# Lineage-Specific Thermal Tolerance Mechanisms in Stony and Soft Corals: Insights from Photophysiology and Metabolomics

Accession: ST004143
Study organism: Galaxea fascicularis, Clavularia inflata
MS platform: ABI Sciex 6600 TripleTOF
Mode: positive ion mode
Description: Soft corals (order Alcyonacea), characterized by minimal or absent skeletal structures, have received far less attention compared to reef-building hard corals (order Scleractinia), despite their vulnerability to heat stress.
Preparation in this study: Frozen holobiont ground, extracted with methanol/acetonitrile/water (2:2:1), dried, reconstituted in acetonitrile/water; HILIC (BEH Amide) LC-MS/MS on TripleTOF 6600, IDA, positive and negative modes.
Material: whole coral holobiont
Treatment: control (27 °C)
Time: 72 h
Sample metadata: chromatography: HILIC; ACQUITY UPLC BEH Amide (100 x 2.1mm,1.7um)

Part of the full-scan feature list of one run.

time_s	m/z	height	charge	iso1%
79	782.508	1.9e6	1	69
80	283.175	2.6e6	-	-
80	905.776	1.8e6	-	-
80	535.874	1.7e6	-	-
80	710.594	1.5e6	-	-
80	990.578	1.4e6	-	-
80	545.391	2.5e6	-	-
80	706.562	2.5e6	1	48
80	563.435	1.9e6	-	-
80	133.076	1.7e6	-	-
80	170.092	1.3e6	-	-
80	356.352	1.2e6	-	-
80	573.408	1.2e6	-	-
80	265.082	1.1e6	-	-
81	878.569	1.3e7	1	56
81	584.414	7.4e6	1	42
81	812.293	2.7e6	-	-
81	592.190	1.3e6	-	-
81	988.563	1.2e6	-	-
81	1000.599	1.1e6	-	-
81	842.284	2.0e6	-	-
81	187.072	1.7e6	-	-
81	891.760	1.5e6	-	-
81	97.029	1.4e6	-	-
81	560.416	1.2e6	-	-
82	979.538	3.3e6	-	-
82	977.524	2.4e6	-	-
82	705.225	1.3e6	-	-
82	537.379	1.2e6	-	-
82	964.562	1.2e6	-	-
82	209.048	1.2e6	-	-
83	547.404	2.8e6	-	-
83	207.124	1.5e6	-	-
83	977.595	1.1e6	-	-
83	144.066	8.8e6	-	-
83	331.340	2.8e6	-	-
83	189.114	1.9e6	-	-
83	109.029	1.4e6	-	-
83	213.088	1.1e6	-	-
84	566.902	4.4e6	2	38
84	586.371	2.9e6	1	34
84	880.576	2.4e6	-	-
84	187.098	2.0e6	-	-
84	176.118	1.9e6	-	-
84	127.058	1.7e6	-	-
84	569.385	1.7e6	-	-
84	215.103	1.6e6	-	-
84	291.272	1.5e6	-	-
84	458.177	1.3e6	-	-
84	191.154	1.3e6	-	-
85	335.222	1.3e7	1	22
85	972.568	1.0e7	-	-
85	299.201	5.3e6	1	29
85	139.098	2.3e6	-	-
85	415.135	2.0e6	-	-
85	207.138	1.7e6	-	-
85	316.321	1.4e6	-	-
85	357.204	1.1e6	-	-
85	974.582	1.2e7	-	-
85	954.559	1.9e6	-	-
86	566.401	7.4e6	1	23
86	656.547	1.4e6	-	-
86	978.527	1.4e6	-	-
86	236.165	1.1e6	-	-
87	572.504	1.1e7	1	47
87	734.557	8.9e6	1	57
87	946.552	6.3e6	1	59
87	973.572	5.9e6	-	-
87	774.549	4.2e6	1	50
87	554.493	4.1e6	1	40
87	175.087	4.1e6	-	-
87	534.400	1.6e6	-	-
87	202.109	1.5e6	-	-
87	955.550	1.5e6	-	-
87	127.073	1.4e6	-	-
87	164.082	1.3e6	-	-
87	723.319	1.1e6	-	-
87	948.567	9.9e6	1	58
87	975.587	7.0e6	-	-
87	126.077	7.0e6	-	-
87	88.514	3.0e6	-	-
87	319.114	2.9e6	-	-
87	719.241	1.3e6	-	-
87	376.321	1.3e6	-	-
87	229.082	1.2e6	-	-
88	570.488	2.4e6	1	47
88	533.371	2.2e6	-	-
88	162.998	1.7e6	-	-
88	380.279	1.6e6	-	-
89	558.488	6.4e6	1	44
89	556.382	3.2e6	-	-
89	359.294	2.5e6	-	-
89	540.477	2.0e6	-	-
89	951.510	1.7e6	-	-
89	607.436	1.6e6	-	-
89	560.502	1.5e6	-	-
89	547.327	1.4e6	-	-
89	377.305	1.5e7	1	28
89	395.316	1.4e7	1	29
89	720.541	8.1e6	1	49
